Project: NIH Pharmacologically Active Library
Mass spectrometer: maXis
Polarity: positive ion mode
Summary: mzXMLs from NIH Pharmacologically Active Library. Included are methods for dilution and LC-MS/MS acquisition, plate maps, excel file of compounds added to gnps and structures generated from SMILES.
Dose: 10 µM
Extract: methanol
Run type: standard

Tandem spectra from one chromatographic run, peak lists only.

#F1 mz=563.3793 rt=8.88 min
# m/z,int
97.1006,83
114.0939,69
157.0945,76
158.9642,88
184.8839,69
186.8648,97
192.9898,76
221.2812,74
226.9425,78
294.9435,90
313.2786,66
342.1472,76
348.2007,76
448.3166,73
499.3447,66
521.3944,69
523.3779,71
554.7057,112
554.9589,74
561.3896,237
561.8210,81
563.3730,1000

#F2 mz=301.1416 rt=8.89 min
# m/z,int
91.0511,224
120.0743,289
120.9220,231
121.0600,231
133.0782,263
150.0895,289
158.0947,289
167.0671,276
185.1186,519
186.1205,212
197.1037,218
199.1208,237
212.0994,289
212.1433,301
212.2315,1000
215.1131,237
244.2154,346
254.1845,224
255.1883,212
258.2210,231
259.1366,212
299.2061,397

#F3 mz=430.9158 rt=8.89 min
# m/z,int
44.9105,692
46.9868,723
98.0325,615
137.1337,846
158.9636,738
185.1167,569
212.1399,708
223.0880,723
226.9425,661
227.9511,769
241.7519,585
251.1757,646
252.1703,692
297.2587,615
329.2383,585
336.2637,692
402.1908,600
410.2540,585
428.3448,600
428.3906,1000
429.3137,738
429.3832,923

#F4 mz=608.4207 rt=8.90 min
# m/z,int
135.0046,180
149.0427,197
179.1375,193
191.1745,185
226.9514,180
229.1516,180
259.1011,189
273.1496,232
286.0218,266
302.1169,206
324.3949,210
340.2610,210
355.0693,223
357.0697,215
507.2613,189
535.4125,189
564.4279,189
605.4373,391
606.3612,438
606.4216,365
606.7142,219
608.4156,1000

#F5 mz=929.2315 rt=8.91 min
# m/z,int
222.0901,468
250.9674,514
270.2166,532
282.0546,495
283.0304,734
283.0572,413
299.0560,440
342.3864,413
343.0028,523
344.6625,449
347.3430,459
356.0761,578
357.0534,477
360.0282,633
372.0967,532
454.1467,440
515.7646,486
525.3282,495
547.7147,413
567.8425,504
925.1162,486
929.2259,1000

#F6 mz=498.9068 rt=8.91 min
# m/z,int
95.0812,304
135.1179,384
157.0869,326
158.9629,1000
165.1073,290
166.9024,290
175.1430,297
188.8944,304
203.1800,283
213.1702,413
217.1026,326
226.9543,398
265.1367,290
277.8540,290
306.1398,355
343.2082,283
413.2748,283
447.1918,333
478.2671,290
496.3612,304
497.2916,333
497.3752,659

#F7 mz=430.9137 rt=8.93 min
# m/z,int
85.9712,269
90.9788,428
99.8618,286
135.1155,697
146.0952,269
166.0856,353
171.1017,378
197.1118,302
226.9452,336
244.0720,428
258.1951,302
269.2162,294
272.1470,428
282.7891,302
290.2549,269
305.1826,353
310.0980,428
363.1808,269
398.8403,344
414.2827,277
428.3769,1000
429.3111,739

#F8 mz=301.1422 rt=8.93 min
# m/z,int
67.0056,484
85.0637,385
91.0510,467
92.0527,410
117.0681,328
160.1073,328
172.1108,320
173.1071,353
182.1012,328
184.1104,762
185.1159,558
186.1170,434
198.1023,377
211.1349,344
212.1458,377
212.2337,1000
227.1431,418
239.1190,312
254.1366,361
259.1907,312
286.2067,303
299.2095,582

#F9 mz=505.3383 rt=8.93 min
# m/z,int
122.0957,161
135.1178,185
137.1289,185
155.0677,165
165.1634,161
174.0931,194
184.8825,335
185.8890,194
211.1118,177
233.2278,161
279.1991,161
356.3326,169
421.2273,161
422.0893,161
448.2949,165
465.3224,194
502.2861,206
503.1227,165
503.3091,290
503.4308,190
503.8284,169
505.3311,1000

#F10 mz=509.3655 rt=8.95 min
# m/z,int
109.0982,390
121.0949,466
129.9879,415
176.0975,390
215.1770,390
221.9743,339
232.0925,390
372.2147,381
400.6630,373
466.3242,339
467.3000,559
468.3401,356
469.3361,627
469.3981,339
472.3610,373
480.8385,424
492.4607,373
506.2932,500
506.3265,534
507.3266,559
507.8126,356
509.3578,1000

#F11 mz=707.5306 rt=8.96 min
# m/z,int
64.0874,87
106.0636,62
109.0650,68
120.1200,69
122.0951,1000
123.1007,139
124.0787,61
205.1878,66
316.1312,68
401.2716,66
412.2192,62
418.2475,67
474.2998,303
475.3066,88
530.3751,136
531.3751,99
586.4168,87
669.4341,146
677.6751,78
705.4529,88
705.4918,130
705.9382,67

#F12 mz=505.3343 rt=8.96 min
# m/z,int
110.0963,216
112.9529,178
131.0857,162
153.1257,147
267.2148,166
299.2487,162
311.1821,166
319.9007,139
323.2272,170
326.1394,147
354.2805,143
370.3163,189
377.2428,174
385.8425,178
393.1839,170
448.3161,189
466.3070,182
467.3391,170
474.3183,174
503.2722,147
503.3997,143
505.3322,1000

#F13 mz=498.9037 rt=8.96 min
# m/z,int
95.0870,407
124.0432,481
143.0154,444
145.0938,417
149.0402,435
157.0993,398
158.9603,667
175.1479,444
192.1775,389
212.1339,426
223.7482,426
246.0943,398
261.2617,426
276.1677,472
310.1402,398
356.3266,389
456.3208,537
478.2320,417
482.4503,417
496.3348,500
496.4662,528
497.4013,1000

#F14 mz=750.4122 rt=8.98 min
# m/z,int
162.1286,42
164.1428,75
333.0540,60
420.8557,40
487.1808,53
489.1664,48
489.6647,40
527.3582,40
631.4259,47
653.3240,55
654.3292,44
655.3119,60
693.3481,236
694.3551,105
695.3478,139
696.3438,71
709.3781,1000
709.4689,47
710.3817,425
711.3757,545
712.3768,136
713.3809,45

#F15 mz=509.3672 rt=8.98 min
# m/z,int
129.9828,250
132.9840,263
144.8590,333
184.8919,314
233.1126,321
235.0555,314
267.7977,269
279.1828,250
279.8117,410
283.8078,314
287.1728,256
313.2679,269
314.2939,301
354.2808,289
369.2640,314
375.2818,276
469.3391,263
501.2633,301
507.2646,276
507.3300,801
507.7925,333
509.3626,1000

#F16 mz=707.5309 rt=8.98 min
# m/z,int
100.0808,51
106.0636,47
107.0731,100
122.0672,48
122.0953,1000
123.0721,48
123.0965,134
227.1991,62
306.1234,52
418.2553,80
419.2473,71
434.5045,49
439.2055,49
474.3086,323
475.3053,167
530.3752,218
531.3701,50
586.4244,80
602.5298,45
669.4356,199
670.4407,72
705.4812,109

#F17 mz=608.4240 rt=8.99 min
# m/z,int
147.0609,12
148.0690,9
149.0462,7
216.8830,6
221.0836,8
226.9476,7
266.9926,10
268.0000,8
281.0529,9
286.0096,8
299.0590,16
355.0726,22
356.0745,14
401.9901,10
522.8638,7
526.6710,7
562.5199,7
564.4252,8
566.4327,7
606.4249,8
606.5778,8
608.4188,1000

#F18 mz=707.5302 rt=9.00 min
# m/z,int
117.1028,55
122.0956,1000
123.0975,175
124.0840,104
124.1074,55
226.9547,70
352.8814,58
362.1853,60
418.2455,101
474.3140,136
475.3065,72
530.3765,230
531.3571,61
531.4009,61
586.4320,127
587.3160,56
587.4443,82
666.7877,56
669.4392,183
670.4346,91
694.4213,52
705.5209,66

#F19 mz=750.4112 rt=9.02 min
# m/z,int
147.1155,79
163.1216,120
216.9241,65
439.2812,78
441.2938,95
448.2538,68
449.1297,85
471.1457,68
519.2021,76
631.4170,89
653.3202,115
654.3062,66
685.4063,68
693.3436,121
694.3493,98
695.3619,116
696.3207,70
709.3770,1000
710.3895,556
711.3828,674
712.3793,298
748.4720,66

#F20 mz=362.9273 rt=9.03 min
# m/z,int
81.9880,561
153.8560,697
154.1474,545
158.9648,727
170.0986,1000
176.1401,697
192.0896,879
223.1239,470
226.0920,545
226.9548,530
247.0574,470
265.1728,773
266.1895,500
306.1648,606
313.1838,485
317.1980,470
337.0967,561
360.2026,606
360.2328,561
360.3557,530
361.0379,652
361.2043,606

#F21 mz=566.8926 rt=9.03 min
# m/z,int
82.0493,258
105.0658,222
122.0982,413
145.9512,222
153.0940,204
158.9651,422
226.9476,1000
247.1638,204
255.1091,280
283.1581,231
305.1660,209
362.9313,227
395.3667,227
469.3732,204
481.3415,209
503.1999,204
525.3959,307
548.5104,204
563.3721,320
564.3734,493
565.3371,342
565.3719,582

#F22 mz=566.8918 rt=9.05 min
# m/z,int
105.1044,205
158.0990,215
158.9627,379
168.8495,205
185.1112,195
206.2072,277
226.9508,1000
252.1039,210
270.2266,277
311.2210,205
327.3377,246
388.1844,205
439.3557,251
440.7545,226
449.3370,231
512.3578,246
513.3404,195
549.5145,215
563.3746,374
564.3616,323
564.8633,256
565.3702,200

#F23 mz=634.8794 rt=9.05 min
# m/z,int
158.9620,1000
159.9664,292
226.9466,771
237.0555,319
263.0860,319
283.2611,403
292.8858,299
295.0904,306
299.9586,278
310.3150,417
355.2143,312
391.3280,306
466.2946,417
474.3100,632
475.3341,354
489.3742,292
531.3676,306
563.3884,312
586.5054,312
588.4448,424
592.4493,292
593.4885,347

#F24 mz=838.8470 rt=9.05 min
# m/z,int
48.9498,167
118.0913,155
158.9604,363
184.9434,139
226.9489,1000
227.2064,151
252.1387,177
256.2125,334
258.1828,145
277.1346,139
294.9326,142
298.0210,145
298.0750,218
313.2257,155
362.9223,659
383.1461,155
420.8885,164
430.9687,148
451.3010,151
554.3823,158
798.2870,145
837.2285,173

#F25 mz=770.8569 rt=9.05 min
# m/z,int
105.8731,214
122.0960,337
158.9621,444
179.0070,187
180.9831,214
185.8893,226
194.9857,194
219.1626,187
226.9494,1000
261.0850,242
279.0831,202
281.9333,194
289.1306,190
294.9345,337
437.7635,202
438.2800,210
480.3066,218
510.3594,222
552.3643,210
679.4542,206
688.4490,198
767.5243,294

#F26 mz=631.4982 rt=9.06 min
# m/z,int
75.8741,265
135.1180,259
158.9663,512
175.1507,259
226.9476,1000
227.9360,259
232.9212,294
268.1476,253
320.8558,306
333.2011,288
355.8223,341
381.3327,253
418.2372,276
474.3065,583
513.8231,329
521.3217,276
530.3718,335
587.4554,459
589.4253,406
611.4716,465
629.3855,282
629.4312,365

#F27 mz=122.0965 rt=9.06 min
# m/z,int
89.0396,190
92.0480,292
103.0516,210
106.0653,625
107.0717,1000
108.0751,169
108.0924,287
122.0942,656

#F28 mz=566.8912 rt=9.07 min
# m/z,int
90.9771,262
129.9883,278
148.1135,246
149.1278,251
158.9624,293
187.1451,257
226.9475,1000
230.9207,251
251.2703,241
257.1985,220
276.8067,251
307.9571,236
444.3429,241
521.3671,225
525.4086,377
526.4057,319
549.5798,220
563.3526,345
563.3905,345
564.2533,225
564.3765,519
565.3819,257

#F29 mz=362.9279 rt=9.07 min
# m/z,int
95.0871,389
102.1021,244
154.0558,290
158.9667,1000
162.0399,374
172.0170,420
197.1205,290
198.1222,359
199.1658,313
212.1109,374
217.0998,389
223.1267,107
226.9515,198
241.1117,351
264.0264,305
267.1761,183
281.1117,473
305.1830,237
327.1901,145
343.1567,275
360.3118,366
361.2342,366

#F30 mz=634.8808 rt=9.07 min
# m/z,int
109.0693,207
129.9799,169
158.9609,510
158.9862,199
216.9268,199
224.0880,195
226.9519,1000
227.9601,195
231.1022,199
235.1105,172
247.2074,222
279.2560,169
306.1261,176
345.8425,188
394.2194,176
403.2533,169
464.2424,176
474.3046,283
475.3219,260
523.4324,172
527.4108,172
631.4464,172

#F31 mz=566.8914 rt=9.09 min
# m/z,int
95.0833,290
122.0937,271
123.1031,284
158.9623,807
183.0862,316
184.8840,271
226.9482,645
227.9556,381
271.1339,277
285.2417,310
301.9616,271
331.8911,303
462.3919,303
472.3013,368
484.7622,277
523.3792,619
527.4203,264
563.3744,1000
564.3151,361
564.3651,684
564.8070,381
565.3648,355

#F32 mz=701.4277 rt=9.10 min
# m/z,int
102.0861,290
158.9597,889
159.9691,271
184.8894,327
187.0744,358
226.9487,1000
263.1868,346
265.9544,278
289.0868,290
339.3075,278
365.2213,296
474.3928,321
476.1285,315
629.3383,284
645.3580,531
659.1107,302
698.4830,809
698.9844,667
699.0208,556
699.4706,488
699.5217,315
701.4213,957

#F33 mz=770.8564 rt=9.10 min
# m/z,int
77.8864,234
85.9547,199
108.0778,277
110.0610,168
158.9604,473
173.1074,176
185.0789,230
219.1733,285
226.9472,1000
240.9018,168
242.9264,172
247.2107,176
257.2402,215
373.1683,176
478.2503,215
518.2454,172
627.3959,176
645.8918,188
750.4933,211
761.4108,234
767.5109,176
768.6612,172

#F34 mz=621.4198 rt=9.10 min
# m/z,int
158.9613,246
185.1087,236
214.0839,261
286.9384,241
312.3107,256
317.0572,628
334.0645,407
398.0068,271
398.1461,236
445.4977,236
454.2177,558
487.4215,241
510.2839,502
521.2266,281
553.3662,251
555.5127,251
566.3530,307
567.3391,317
578.4310,241
586.3806,251
619.4449,296
621.4246,1000

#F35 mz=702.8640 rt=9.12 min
# m/z,int
158.9671,566
163.1492,243
187.0726,333
226.9513,1000
227.0627,265
228.1377,243
244.1458,545
245.1216,259
274.2037,307
282.9572,291
311.3022,275
341.3271,296
355.1499,413
432.8679,270
484.1929,296
497.2612,286
511.3047,302
646.3828,481
660.5477,254
698.9969,249
699.4921,317
699.9761,296

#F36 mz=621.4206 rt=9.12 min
# m/z,int
148.1161,112
150.1262,110
174.0752,110
223.0883,110
226.9504,227
229.1550,112
271.0750,120
307.1058,112
311.2861,172
334.0694,252
443.2993,127
512.3179,107
523.2100,142
527.6628,125
547.2033,112
566.3342,180
577.4359,207
580.5175,157
618.4890,140
619.3901,160
619.5488,110
621.4215,1000

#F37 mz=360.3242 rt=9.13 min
# m/z,int
109.1026,660
138.9814,812
158.0942,962
158.9584,679
170.1817,906
226.8498,830
258.8582,736
260.1342,585
268.3032,358
304.3147,887
313.2120,906
314.2096,623
319.1898,1000
329.8818,755
343.1903,792
356.2208,566
357.2621,906
358.2485,924

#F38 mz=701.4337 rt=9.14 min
# m/z,int
158.9599,756
160.0321,287
163.1264,275
215.1367,337
219.2138,269
226.9548,538
229.1163,262
240.9575,319
245.1404,262
263.2769,300
291.8788,325
297.8256,262
362.9163,262
409.2634,306
481.3067,262
530.5657,294
555.3254,275
562.1663,319
654.4490,275
672.8563,269
698.4749,881
698.9893,1000

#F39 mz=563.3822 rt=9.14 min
# m/z,int
81.0499,319
94.0594,258
116.0670,363
123.0988,247
136.1149,297
155.0756,280
159.9717,269
182.9891,242
226.9465,236
275.1571,308
361.1099,247
377.1587,258
388.7185,247
519.8374,236
522.3929,258
523.4000,242
525.3110,236
527.4527,242
547.3385,286
561.4051,566
561.5057,341
563.3776,1000

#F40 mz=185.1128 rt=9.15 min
# m/z,int
80.9801,333
98.9605,1000
100.9576,259
114.9461,95
116.9687,510
118.9690,286
126.9488,211
126.9680,422
128.0501,224
130.0625,252
135.9895,299
143.0705,326
146.0619,238
155.0533,279
156.0537,252
157.0872,286
158.0942,204
168.0815,367
169.0671,259
170.0749,367
170.8732,116
185.1142,286

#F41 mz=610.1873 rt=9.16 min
# m/z,int
122.0977,466
147.0644,372
149.0471,771
221.0887,872
225.0338,426
239.0958,561
240.0901,378
266.9990,784
267.9968,358
281.0516,466
282.0524,365
284.8923,358
285.0128,608
286.0029,534
299.0598,831
326.9588,372
355.0663,777
356.0720,696
357.0543,602
415.0215,399
437.2727,351
608.4174,1000

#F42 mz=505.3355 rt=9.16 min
# m/z,int
144.9263,379
158.9537,379
160.1177,350
175.1061,553
187.9822,543
213.1270,408
218.9103,369
223.1210,447
226.9817,350
284.7647,388
291.7122,417
319.1685,456
357.3487,350
372.2539,359
462.1611,388
486.2887,660
489.3175,388
500.3064,359
502.3252,350
503.3290,427
503.4321,398
505.3333,1000

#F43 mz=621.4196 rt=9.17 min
# m/z,int
114.0919,251
114.8927,211
123.0479,286
133.0715,246
160.1001,266
173.9938,206
227.2037,246
243.1592,236
245.0873,266
252.9487,292
278.1034,276
311.2881,407
331.1954,221
340.3558,392
359.2664,241
377.2088,211
454.2114,231
518.5311,236
579.3315,231
579.4528,226
618.4678,256
621.4123,1000

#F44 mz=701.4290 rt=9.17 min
# m/z,int
145.9488,338
158.9619,717
226.9504,297
228.1437,310
243.1313,317
244.1491,559
246.0855,372
246.1229,303
253.1609,317
289.0970,324
322.1552,317
360.1497,345
482.9543,407
503.3785,352
541.4544,359
619.3953,297
645.3528,448
658.4929,297
685.4241,297
698.4783,455
699.5343,352
701.4238,1000

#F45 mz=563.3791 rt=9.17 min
# m/z,int
129.9944,210
158.9663,190
167.0879,195
169.9481,195
211.1267,200
241.1460,245
241.1924,210
281.3056,225
352.2761,195
366.7217,195
393.1931,240
469.3604,200
519.3671,260
537.3541,225
540.9497,215
542.6360,200
543.4199,195
560.4921,280
560.5286,395
561.3436,265
561.4011,325
563.3730,1000

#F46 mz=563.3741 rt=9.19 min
# m/z,int
163.1468,272
270.8721,309
295.1696,346
374.1922,265
379.1870,323
393.3118,338
410.2427,338
425.7708,279
442.1396,309
494.1199,331
520.3869,272
521.3834,294
523.4246,279
524.3719,485
526.4296,331
527.2473,302
543.2811,287
560.5349,353
561.3260,316
561.3715,537
561.5366,309
563.3726,1000

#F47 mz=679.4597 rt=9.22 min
# m/z,int
228.1738,273
252.8601,374
263.1574,273
355.2485,273
368.7943,309
371.1335,281
383.1414,288
414.8146,288
417.2098,331
439.2020,734
491.2567,266
511.2574,331
531.0150,302
551.3249,511
552.3276,425
608.3980,288
632.9274,309
635.4737,331
640.5363,288
663.4651,439
676.9463,295
679.4675,1000

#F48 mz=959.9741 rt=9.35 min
# m/z,int
132.9979,533
192.8792,362
214.9169,1000
232.9274,600
235.8130,362
241.9842,419
246.9572,457
257.9685,381
322.8735,362
344.8772,438
348.8696,400
367.8658,390
379.8845,505
442.8716,352
498.3846,467
510.8274,438
539.1823,505
741.7399,467
753.1727,352
766.2073,457
773.1484,381
773.6521,362

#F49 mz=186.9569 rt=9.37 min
# m/z,int
96.9321,279
98.9610,1000
100.9333,312
105.9572,361
115.9621,320
116.9700,451
128.0518,418
128.9615,295
131.9601,271
132.9566,361
138.9321,287
141.9536,344
144.0959,172
148.8704,394
156.0635,336
171.9701,394
174.0882,467
184.1188,394

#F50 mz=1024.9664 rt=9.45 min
# m/z,int
131.9625,438
205.0430,405
346.8134,314
462.9831,322
514.6001,339
586.9739,355
616.7480,380
677.9877,388
678.5683,289
691.2363,504
737.5563,331
790.6191,314
818.6730,479
861.5101,388
963.9721,331
983.9381,636
985.9753,339
1001.9418,1000
1002.9250,306
1004.9311,521
1012.9477,421
1014.9124,298

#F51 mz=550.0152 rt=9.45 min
# m/z,int
113.0208,392
115.9588,1000
119.9194,402
119.9524,392
133.0669,464
143.9957,412
184.9518,474
203.1066,412
225.9783,711
245.9388,423
267.1569,433
272.1248,546
302.8964,784
331.9675,402
355.7102,402
367.7745,485
370.8805,454
419.2859,443
442.4826,433
454.5125,526
471.1949,423
545.4217,577

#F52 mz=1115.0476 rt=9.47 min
# m/z,int
109.0631,93
176.0159,134
183.0697,158
191.7697,179
192.0206,96
193.1116,113
194.0322,1000
194.0947,203
195.0358,203
196.0300,394
202.0130,140
368.2744,134
373.9415,113
773.0434,102
799.8517,107
867.0859,110
921.9841,116
922.0445,113
944.4750,152
969.1321,99
992.5137,113
1011.8133,122

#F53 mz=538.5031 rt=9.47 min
# m/z,int
97.9932,464
145.8983,536
196.9725,381
250.0006,371
258.9477,423
264.9653,464
303.7975,443
318.7950,381
377.8080,381
386.4729,907
386.7899,433
395.4785,1000
403.2775,608
404.4815,485
420.7704,516
426.2262,433
461.2884,557
469.2307,381
494.1193,412
497.2345,392
498.4825,464
527.9004,392

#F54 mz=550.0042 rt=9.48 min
# m/z,int
115.9585,1000
117.9574,282
119.1623,337
168.9324,270
215.9284,258
218.8484,313
268.9196,264
279.9251,276
279.9651,294
312.8104,282
322.8413,270
332.2502,301
335.3192,276
345.8316,288
387.8710,294
396.3368,264
397.3161,307
398.7576,350
409.7706,331
416.7625,258
431.1798,276
431.2748,362

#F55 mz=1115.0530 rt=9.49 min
# m/z,int
54.9897,98
64.0143,56
105.9572,107
149.0453,96
151.0029,64
156.9301,69
192.0151,86
193.9062,84
194.0333,1000
195.0304,58
196.0318,223
197.1123,79
199.8997,51
202.0103,54
204.0124,73
308.9186,62
667.6515,68
922.0206,68
941.8285,107
944.9830,60
1009.4218,60
1053.6499,79

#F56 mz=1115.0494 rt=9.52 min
# m/z,int
62.0642,147
125.8992,128
136.9847,104
138.9861,131
148.9530,112
151.9019,160
176.0212,112
178.0286,139
191.1473,94
192.0151,118
192.0758,83
194.0322,936
195.0385,112
196.0309,1000
199.0957,102
200.0827,83
202.0131,131
738.9729,96
782.0792,94
963.8605,94
964.0088,126
968.4882,147

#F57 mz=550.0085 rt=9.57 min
# m/z,int
95.0095,764
98.9867,542
115.9634,1000
117.9572,569
120.9965,597
149.0574,625
169.8727,708
227.9151,681
324.2196,708
339.7841,569
369.3293,583
374.3418,625
406.8145,528
410.2985,736
428.2379,556
431.7254,653
433.9283,500
441.4987,542
455.9644,778
478.3241,569
523.8835,597
535.7400,611

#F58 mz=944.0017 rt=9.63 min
# m/z,int
311.2600,616
421.3627,398
439.8695,577
544.9939,295
548.8994,372
589.7739,436
609.6161,295
625.4135,551
630.6109,436
644.8049,513
660.3072,500
679.4809,487
693.3990,462
713.0013,321
724.7150,321
749.7467,308
753.6703,398
793.0889,385
839.5452,590
854.6940,500
900.4034,423
922.0046,1000

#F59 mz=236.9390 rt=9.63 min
# m/z,int
113.9368,254
132.9062,500
140.9429,404
140.9854,395
144.9023,272
156.9326,316
159.9641,272
164.0887,290
165.8859,298
167.9166,1000
168.9196,351
177.0765,360
178.9194,272
183.9137,263
186.9303,333
188.9248,324
193.9063,263
198.9329,316
201.8660,351
211.8619,272
217.1352,324
219.1401,316

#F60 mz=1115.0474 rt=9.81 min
# m/z,int
174.0015,169
176.0369,161
194.0341,1000
196.0336,488
196.0573,238
198.1054,129
199.1040,169
241.0685,194
501.0363,206
503.8425,169
548.2462,145
655.9817,117
681.8274,117
765.6232,210
824.0283,113
853.0938,157
856.0961,125
879.7324,113
897.0492,145
922.0138,109
971.9220,153
1022.9100,117

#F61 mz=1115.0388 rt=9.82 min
# m/z,int
117.1458,87
145.9367,91
152.0319,89
166.0910,96
174.8743,108
176.0264,87
192.0150,75
194.0336,1000
195.0472,103
195.1025,82
196.0268,171
197.0339,132
204.0277,212
510.3865,113
527.9962,89
663.4610,79
685.7258,75
772.6115,94
920.9324,72
922.0288,94
939.8071,79
996.8258,72

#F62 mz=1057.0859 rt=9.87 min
# m/z,int
136.0718,687
329.2312,313
436.7773,443
566.2269,391
575.6625,339
679.7036,278
730.6959,339
746.6594,270
783.3040,313
791.5814,209
822.5151,252
847.5917,235
871.5988,600
893.5060,278
893.5536,261
922.0007,270
925.3594,339
943.9971,1000
944.9827,478
946.0109,270
962.7172,287
1050.5570,261

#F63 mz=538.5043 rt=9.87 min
# m/z,int
109.1338,557
179.0817,418
233.9127,747
243.8734,468
283.9187,430
301.0008,405
306.8929,481
371.8736,519
387.3537,494
389.7784,481
392.1752,696
431.3079,418
431.4815,468
433.4268,443
433.9284,418
443.9069,443
451.4916,557
453.9439,1000
466.2476,456
473.7600,532
480.4901,607
509.4248,481
